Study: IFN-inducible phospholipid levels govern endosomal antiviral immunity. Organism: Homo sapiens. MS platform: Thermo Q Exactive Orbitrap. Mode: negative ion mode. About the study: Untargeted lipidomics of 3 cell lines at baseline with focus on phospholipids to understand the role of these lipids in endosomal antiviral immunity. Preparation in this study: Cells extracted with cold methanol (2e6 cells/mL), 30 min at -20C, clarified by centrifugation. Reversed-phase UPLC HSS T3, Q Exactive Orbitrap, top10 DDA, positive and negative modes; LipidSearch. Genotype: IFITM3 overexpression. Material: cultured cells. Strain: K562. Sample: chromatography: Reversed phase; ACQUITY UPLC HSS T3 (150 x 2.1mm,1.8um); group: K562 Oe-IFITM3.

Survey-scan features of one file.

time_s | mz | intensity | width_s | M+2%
445 | 196.025 | 4.1e3 | 11 | -
445 | 216.124 | 4.0e3 | 5 | -
447 | 186.122 | 4.4e3 | 26 | -
447 | 339.292 | 4.0e3 | 7 | -
447 | 837.552 | 3.9e3 | 8 | -
447 | 229.930 | 3.8e3 | 6 | -
447 | 173.082 | 1.2e4 | 11 | -
447 | 678.365 | 5.6e3 | 10 | -
447 | 311.261 | 5.2e3 | 59 | -
447 | 433.336 | 4.9e3 | 16 | -
447 | 205.928 | 4.7e3 | 9 | -
447 | 384.968 | 4.5e3 | 14 | -
447 | 503.150 | 4.5e3 | 31 | -
447 | 155.082 | 3.9e3 | 13 | -
447 | 268.069 | 3.9e3 | 8 | -
448 | 241.073 | 9.7e3 | 13 | -
448 | 255.223 | 5.4e3 | 8 | -
449 | 239.913 | 4.1e3 | 12 | -
449 | 413.187 | 4.0e3 | 2 | -
449 | 163.040 | 3.9e3 | 8 | -
449 | 174.992 | 3.8e3 | 20 | -
449 | 439.275 | 2.2e4 | 4 | -
449 | 443.351 | 8.6e3 | 8 | -
449 | 457.319 | 4.2e3 | 4 | -
449 | 201.941 | 4.1e3 | 13 | -
449 | 774.533 | 4.1e3 | 10 | -
449 | 211.098 | 4.0e3 | 12 | -
449 | 183.077 | 3.9e3 | 6 | -
450 | 524.302 | 2.8e4 | 17 | -
450 | 429.287 | 6.2e3 | 5 | -
450 | 285.208 | 5.4e3 | 51 | -
450 | 464.332 | 4.5e3 | 19 | -
450 | 579.216 | 4.2e3 | 4 | -
450 | 189.008 | 4.2e3 | 7 | -
451 | 457.367 | 8.1e3 | 8 | -
451 | 309.281 | 5.1e3 | 22 | -
451 | 537.169 | 4.5e3 | 9 | -
451 | 288.901 | 4.4e3 | 5 | -
452 | 300.264 | 7.5e3 | 17 | -
452 | 311.136 | 4.6e3 | 9 | -
452 | 253.145 | 4.4e3 | 61 | -
452 | 599.323 | 2.3e4 | 4 | -
452 | 443.303 | 1.3e4 | 6 | -
452 | 311.224 | 5.3e3 | 84 | -
452 | 172.098 | 4.4e3 | 17 | -
453 | 483.302 | 1.4e4 | 4 | -
453 | 172.106 | 7.1e3 | 10 | -
453 | 384.968 | 4.7e3 | 5 | -
453 | 181.087 | 3.9e3 | 10 | -
454 | 595.159 | 5.5e3 | 3 | -
454 | 163.840 | 3.9e3 | 12 | -
454 | 225.125 | 3.9e3 | 6 | -
454 | 701.516 | 3.8e3 | 5 | -
455 | 299.260 | 2.7e4 | 20 | -
455 | 179.082 | 4.8e3 | 26 | -
455 | 508.150 | 4.7e3 | 5 | -
455 | 527.328 | 1.0e4 | 4 | -
455 | 264.162 | 6.5e3 | 24 | -
455 | 519.151 | 4.3e3 | 11 | -
455 | 153.055 | 4.1e3 | 5 | -
455 | 150.055 | 4.1e3 | 8 | -
456 | 599.383 | 7.2e3 | 9 | -
456 | 207.139 | 4.2e3 | 23 | -
457 | 369.302 | 1.1e4 | 6 | -
457 | 571.354 | 8.4e3 | 4 | -
457 | 192.103 | 5.3e3 | 31 | -
457 | 394.176 | 4.5e3 | 12 | -
457 | 511.151 | 4.3e3 | 6 | -
457 | 271.193 | 4.3e3 | 29 | -
457 | 325.313 | 4.2e3 | 6 | -
457 | 202.099 | 3.9e3 | 5 | -
458 | 457.319 | 1.1e4 | 7 | -
458 | 318.160 | 8.0e3 | 21 | -
458 | 557.323 | 7.0e3 | 4 | -
458 | 255.136 | 4.8e3 | 59 | -
458 | 211.064 | 4.6e3 | 35 | -
458 | 530.304 | 4.4e3 | 4 | -
458 | 241.120 | 4.4e3 | 13 | -
458 | 453.954 | 4.1e3 | 8 | -
458 | 480.311 | 2.6e4 | 4 | -
458 | 580.365 | 1.8e4 | 4 | -
458 | 608.323 | 1.0e4 | 12 | -
458 | 391.023 | 5.7e3 | 25 | -
458 | 337.207 | 5.0e3 | 9 | -
458 | 266.152 | 4.4e3 | 18 | -
458 | 228.169 | 4.0e3 | 8 | -
459 | 150.067 | 2.7e4 | 3 | -
459 | 365.238 | 1.8e4 | 4 | -
459 | 566.349 | 1.6e4 | 4 | -
459 | 622.338 | 1.4e4 | 11 | -
459 | 637.326 | 5.7e3 | 23 | -
459 | 269.152 | 4.9e3 | 7 | -
459 | 165.103 | 4.8e3 | 3 | -
459 | 309.207 | 4.6e3 | 8 | -
459 | 209.130 | 4.3e3 | 8 | -
459 | 288.901 | 4.2e3 | 7 | -
459 | 425.183 | 4.0e3 | 6 | -
459 | 253.146 | 4.0e3 | 6 | -
460 | 327.128 | 1.0e4 | 8 | -
460 | 697.360 | 5.3e3 | 5 | -
460 | 432.196 | 5.0e3 | 38 | -
460 | 162.067 | 4.1e3 | 10 | -
460 | 166.098 | 3.9e3 | 14 | -
460 | 195.139 | 5.4e3 | 12 | -
460 | 256.201 | 4.7e3 | 5 | -
460 | 523.333 | 4.4e3 | 5 | -
460 | 167.071 | 4.4e3 | 47 | -
460 | 283.257 | 4.2e3 | 6 | -
460 | 405.305 | 4.0e3 | 17 | -
460 | 208.825 | 4.0e3 | 32 | -
461 | 1380.997 | 4.8e3 | 28 | -
461 | 200.137 | 4.4e3 | 4 | -
461 | 834.533 | 4.1e3 | 13 | -
461 | 416.024 | 3.8e3 | 12 | -
461 | 701.515 | 5.8e3 | 10 | -
461 | 1165.991 | 5.6e3 | 44 | -
461 | 699.499 | 5.0e3 | 16 | -
461 | 311.136 | 4.8e3 | 23 | -
461 | 182.856 | 4.2e3 | 3 | -
461 | 235.845 | 3.9e3 | 9 | -
462 | 301.168 | 5.2e3 | 11 | -
462 | 206.851 | 4.9e3 | 10 | -
462 | 171.027 | 4.0e3 | 11 | -
462 | 394.104 | 8.4e3 | 2 | -
462 | 789.215 | 6.7e3 | 4 | -
462 | 638.370 | 6.0e3 | 16 | -
462 | 450.361 | 4.6e3 | 6 | -
462 | 153.092 | 4.1e3 | 5 | -
462 | 196.025 | 4.0e3 | 6 | -
462 | 153.055 | 3.9e3 | 6 | -
462 | 255.089 | 3.9e3 | 19 | -
463 | 577.168 | 6.4e3 | 5 | -
463 | 436.345 | 5.0e3 | 8 | -
463 | 268.237 | 4.8e3 | 63 | -
463 | 220.914 | 4.7e3 | 22 | -
463 | 201.941 | 4.5e3 | 15 | -
463 | 475.343 | 8.4e3 | 9 | -
463 | 452.956 | 5.7e3 | 11 | -
463 | 579.217 | 4.4e3 | 12 | -
463 | 365.141 | 4.4e3 | 3 | -
464 | 202.940 | 4.8e3 | 4 | -
464 | 238.949 | 4.4e3 | 9 | -
464 | 249.079 | 4.3e3 | 6 | -
464 | 453.954 | 4.0e3 | 5 | -
465 | 205.110 | 5.2e3 | 15 | -
465 | 804.579 | 4.2e3 | 3 | -
465 | 232.870 | 4.2e3 | 26 | -
465 | 422.329 | 4.0e3 | 5 | -
465 | 327.234 | 2.3e4 | 4 | -
465 | 439.127 | 5.5e3 | 13 | -
465 | 211.930 | 5.0e3 | 5 | -
465 | 253.145 | 4.9e3 | 20 | -
465 | 256.847 | 4.5e3 | 13 | -
465 | 593.163 | 4.3e3 | 8 | -
465 | 774.532 | 4.0e3 | 5 | -
466 | 207.139 | 4.8e3 | 22 | -
466 | 594.344 | 4.3e3 | 4 | -
466 | 217.110 | 4.2e3 | 11 | -
466 | 209.850 | 4.0e3 | 10 | -
466 | 192.114 | 4.0e3 | 7 | -
466 | 255.247 | 7.8e3 | 53 | -
466 | 161.936 | 5.5e3 | 7 | -
466 | 652.386 | 5.3e3 | 13 | -
466 | 264.162 | 5.0e3 | 7 | -
466 | 339.328 | 4.6e3 | 31 | -
466 | 394.177 | 3.8e3 | 4 | -
467 | 327.292 | 6.4e3 | 13 | -
467 | 331.001 | 4.5e3 | 15 | -
467 | 403.197 | 4.5e3 | 22 | -
467 | 383.145 | 4.5e3 | 15 | -
467 | 280.237 | 3.8e3 | 13 | -
468 | 474.340 | 2.1e4 | 13 | -
468 | 205.928 | 5.2e3 | 29 | -
468 | 223.083 | 5.0e3 | 33 | -
468 | 181.087 | 4.7e3 | 33 | -
468 | 475.177 | 4.5e3 | 3 | -
468 | 452.280 | 1.0e4 | 4 | -
468 | 1480.991 | 4.9e3 | 9 | -
468 | 327.255 | 3.8e3 | 14 | -
469 | 638.148 | 1.1e4 | 6 | -
469 | 735.135 | 6.9e3 | 3 | -
469 | 223.935 | 4.7e3 | 4 | -
469 | 832.610 | 4.5e3 | 9 | -
469 | 265.182 | 4.1e3 | 5 | -
470 | 478.296 | 1.6e4 | 5 | -
470 | 296.261 | 5.2e3 | 40 | -
470 | 341.271 | 4.4e3 | 8 | -
470 | 256.201 | 4.0e3 | 7 | -
470 | 443.303 | 1.9e4 | 6 | -
470 | 325.276 | 6.2e3 | 53 | -
470 | 284.992 | 5.7e3 | 39 | -
470 | 407.917 | 5.1e3 | 27 | -
470 | 229.110 | 4.3e3 | 11 | -
470 | 299.160 | 4.3e3 | 21 | -
470 | 251.115 | 4.3e3 | 6 | -
470 | 269.152 | 3.9e3 | 6 | -
471 | 325.313 | 5.5e3 | 32 | -
471 | 242.185 | 5.0e3 | 95 | -
471 | 158.082 | 4.7e3 | 37 | -
471 | 239.913 | 4.6e3 | 11 | -
471 | 367.360 | 4.5e3 | 11 | -
471 | 203.094 | 4.3e3 | 10 | -
471 | 309.281 | 3.9e3 | 12 | -
471 | 167.107 | 3.8e3 | 14 | -
471 | 150.067 | 2.0e4 | 9 | -
471 | 599.383 | 8.8e3 | 13 | -
471 | 204.114 | 4.9e3 | 58 | -
471 | 224.933 | 4.9e3 | 30 | -
471 | 205.110 | 4.3e3 | 6 | -
471 | 223.020 | 4.3e3 | 13 | -
472 | 268.237 | 5.3e3 | 11 | -
472 | 193.087 | 4.0e3 | 9 | -
473 | 409.264 | 9.6e3 | 4 | -
473 | 241.120 | 4.8e3 | 14 | -
473 | 813.551 | 4.3e3 | 11 | -
473 | 470.271 | 3.9e3 | 4 | -
473 | 594.344 | 3.8e3 | 3 | -
473 | 208.940 | 4.3e3 | 36 | -
473 | 283.257 | 3.9e3 | 6 | -
473 | 184.098 | 3.8e3 | 10 | -
474 | 265.218 | 6.8e3 | 54 | -
474 | 297.048 | 5.6e3 | 2 | -
474 | 237.187 | 4.4e3 | 32 | -
474 | 192.103 | 4.3e3 | 12 | -
474 | 405.305 | 4.3e3 | 9 | -
474 | 384.968 | 3.9e3 | 20 | -
474 | 339.292 | 3.8e3 | 3 | -
474 | 183.077 | 4.7e3 | 7 | -
474 | 192.114 | 4.1e3 | 12 | -
475 | 561.382 | 7.0e3 | 5 | -
475 | 235.135 | 5.9e3 | 31 | -
475 | 217.110 | 4.4e3 | 3 | -
476 | 269.152 | 6.4e3 | 3 | -
476 | 383.145 | 4.9e3 | 20 | -
476 | 650.370 | 4.8e3 | 14 | -
476 | 476.280 | 4.8e3 | 2 | -
476 | 182.857 | 4.6e3 | 19 | -
476 | 453.954 | 4.6e3 | 10 | -
476 | 295.139 | 4.5e3 | 7 | -
476 | 365.142 | 4.4e3 | 5 | -
476 | 563.337 | 4.4e3 | 10 | -
476 | 391.023 | 4.3e3 | 6 | -
476 | 613.398 | 1.2e4 | 6 | -
476 | 255.248 | 7.4e3 | 28 | -
476 | 159.066 | 5.6e3 | 34 | -
476 | 432.196 | 4.8e3 | 28 | -
477 | 489.280 | 1.1e4 | 3 | -
477 | 232.062 | 4.1e3 | 10 | -
477 | 834.532 | 4.0e3 | 4 | -
477 | 180.879 | 3.9e3 | 5 | -
477 | 161.936 | 4.3e3 | 29 | -
477 | 425.183 | 4.2e3 | 6 | -
478 | 209.005 | 5.8e3 | 29 | -
478 | 162.934 | 5.6e3 | 12 | -
478 | 305.024 | 4.9e3 | 3 | -
478 | 209.823 | 4.5e3 | 45 | -
478 | 255.161 | 4.2e3 | 4 | -
478 | 191.984 | 4.1e3 | 10 | -
478 | 358.996 | 4.1e3 | 13 | -
478 | 355.160 | 4.0e3 | 10 | -
479 | 325.168 | 1.9e4 | 16 | -
479 | 471.334 | 8.6e3 | 6 | -
479 | 408.192 | 5.2e3 | 8 | -
479 | 452.956 | 5.0e3 | 11 | -
479 | 425.111 | 4.7e3 | 24 | -
479 | 211.098 | 4.1e3 | 11 | -
479 | 416.024 | 4.0e3 | 11 | -
479 | 200.137 | 4.0e3 | 6 | -
480 | 438.940 | 5.0e3 | 6 | -
480 | 162.913 | 4.4e3 | 11 | -
480 | 182.082 | 3.9e3 | 6 | -
480 | 651.343 | 1.9e4 | 22 | -
480 | 249.150 | 5.4e3 | 7 | -
480 | 283.139 | 5.4e3 | 113 | -
480 | 1380.996 | 5.3e3 | 17 | -
480 | 271.193 | 4.5e3 | 4 | -
480 | 205.110 | 4.2e3 | 3 | -
480 | 225.125 | 3.8e3 | 11 | -
481 | 303.234 | 1.3e4 | 6 | -
481 | 371.281 | 6.2e3 | 3 | -
481 | 211.064 | 6.1e3 | 8 | -
481 | 494.214 | 4.9e3 | 22 | -
481 | 283.249 | 4.1e3 | 12 | -
481 | 458.323 | 6.8e3 | 3 | -
481 | 448.139 | 4.1e3 | 3 | -
481 | 162.939 | 3.8e3 | 4 | -
482 | 581.368 | 6.6e3 | 4 | -
482 | 804.579 | 5.4e3 | 25 | -
482 | 271.086 | 4.8e3 | 20 | -
483 | 370.952 | 6.7e3 | 173 | -
483 | 394.176 | 4.3e3 | 24 | -
483 | 171.027 | 4.3e3 | 4 | -
483 | 236.953 | 3.9e3 | 5 | -
483 | 241.120 | 3.8e3 | 6 | -
483 | 478.296 | 2.9e4 | 4 | -
483 | 428.340 | 1.2e4 | 3 | -
483 | 257.213 | 5.5e3 | 66 | -
483 | 421.300 | 4.4e3 | 5 | -
483 | 266.863 | 4.2e3 | 13 | -
483 | 166.993 | 4.1e3 | 4 | -
484 | 580.342 | 7.4e3 | 3 | -
484 | 349.276 | 6.3e3 | 8 | -
484 | 521.291 | 4.4e3 | 18 | -
484 | 391.023 | 4.0e3 | 5 | -
484 | 784.517 | 3.9e3 | 6 | -
485 | 297.048 | 8.6e3 | 4 | -
485 | 487.287 | 6.0e3 | 4 | -
485 | 506.291 | 6.0e3 | 5 | -
485 | 153.092 | 4.6e3 | 26 | -
485 | 206.007 | 3.8e3 | 8 | -
485 | 437.269 | 1.2e4 | 39 | -
485 | 301.219 | 6.1e3 | 2 | -
485 | 519.151 | 4.4e3 | 6 | -
485 | 201.941 | 3.9e3 | 10 | -
486 | 210.067 | 5.1e3 | 8 | -
486 | 439.938 | 4.5e3 | 8 | -
486 | 474.173 | 3.9e3 | 9 | -
486 | 419.259 | 2.3e4 | 4 | -
486 | 447.066 | 6.6e3 | 2 | -
486 | 268.069 | 4.0e3 | 4 | -
487 | 535.306 | 8.2e3 | 19 | -
487 | 568.364 | 7.7e3 | 7 | -
487 | 355.230 | 4.8e3 | 2 | -
487 | 229.110 | 4.6e3 | 15 | -
487 | 356.937 | 4.2e3 | 9 | -
487 | 309.281 | 4.1e3 | 6 | -
487 | 834.532 | 3.9e3 | 15 | -
488 | 341.271 | 1.5e4 | 5 | -
488 | 524.338 | 1.4e4 | 5 | -
488 | 538.354 | 1.3e4 | 4 | -
488 | 248.583 | 1.2e4 | 6 | -
488 | 554.348 | 7.2e3 | 11 | -
488 | 321.206 | 4.8e3 | 5 | -
488 | 544.282 | 4.8e3 | 9 | -
488 | 171.885 | 3.9e3 | 16 | -
488 | 613.399 | 2.4e4 | 4 | -
488 | 353.144 | 1.1e4 | 6 | -
488 | 503.299 | 7.4e3 | 5 | -
488 | 481.301 | 6.7e3 | 4 | -
488 | 198.942 | 4.2e3 | 12 | -
488 | 191.056 | 4.1e3 | 11 | -
488 | 269.152 | 3.8e3 | 7 | -
489 | 327.255 | 1.2e4 | 7 | -
489 | 421.933 | 4.6e3 | 17 | -
489 | 439.127 | 4.2e3 | 6 | -
489 | 193.087 | 4.1e3 | 13 | -
490 | 311.137 | 4.3e3 | 10 | -
490 | 412.345 | 6.4e3 | 6 | -
490 | 182.989 | 4.5e3 | 10 | -
490 | 593.162 | 4.0e3 | 5 | -
490 | 163.840 | 4.0e3 | 9 | -
490 | 167.107 | 3.8e3 | 11 | -
491 | 349.243 | 1.7e4 | 4 | -
491 | 391.255 | 9.1e3 | 6 | -
491 | 325.169 | 8.9e3 | 7 | -
491 | 270.976 | 6.4e3 | 75 | -
491 | 407.917 | 4.7e3 | 18 | -
491 | 160.072 | 4.4e3 | 37 | -
491 | 431.316 | 4.1e3 | 3 | -
492 | 428.340 | 2.1e4 | 6 | -
492 | 224.028 | 7.8e3 | 4 | -
492 | 165.041 | 6.7e3 | 4 | -
492 | 225.026 | 6.6e3 | 3 | -
492 | 475.201 | 5.4e3 | 33 | -
492 | 196.025 | 4.0e3 | 11 | -
493 | 414.324 | 1.4e4 | 7 | -
493 | 425.183 | 4.2e3 | 8 | -
493 | 299.224 | 4.1e3 | 6 | -
493 | 206.007 | 3.8e3 | 6 | -
493 | 150.067 | 2.4e4 | 16 | -
493 | 465.129 | 4.5e3 | 8 | -
493 | 413.187 | 3.9e3 | 6 | -
493 | 150.055 | 3.8e3 | 20 | -
494 | 208.940 | 5.2e3 | 41 | -
494 | 217.110 | 4.7e3 | 15 | -
494 | 358.996 | 4.0e3 | 7 | -
494 | 165.837 | 3.9e3 | 16 | -
494 | 355.160 | 3.8e3 | 10 | -
495 | 471.335 | 7.3e3 | 6 | -
495 | 271.193 | 4.9e3 | 17 | -
495 | 452.956 | 4.7e3 | 28 | -
495 | 162.913 | 3.9e3 | 11 | -
495 | 627.414 | 8.2e3 | 4 | -
495 | 209.155 | 4.9e3 | 9 | -
496 | 269.862 | 4.9e3 | 10 | -
496 | 227.042 | 4.7e3 | 6 | -
496 | 838.561 | 4.6e3 | 11 | -
496 | 195.103 | 4.1e3 | 9 | -
496 | 157.051 | 3.9e3 | 6 | -
497 | 568.364 | 6.5e3 | 5 | -
497 | 209.005 | 6.2e3 | 29 | -
497 | 207.139 | 4.9e3 | 14 | -
497 | 203.991 | 4.3e3 | 30 | -
497 | 554.349 | 1.1e4 | 5 | -
497 | 191.984 | 4.0e3 | 6 | -
498 | 383.318 | 8.8e3 | 5 | -
499 | 881.242 | 8.4e3 | 5 | -
499 | 325.168 | 6.5e3 | 3 | -
499 | 489.192 | 4.7e3 | 45 | -
499 | 384.178 | 1.6e4 | 179 | -
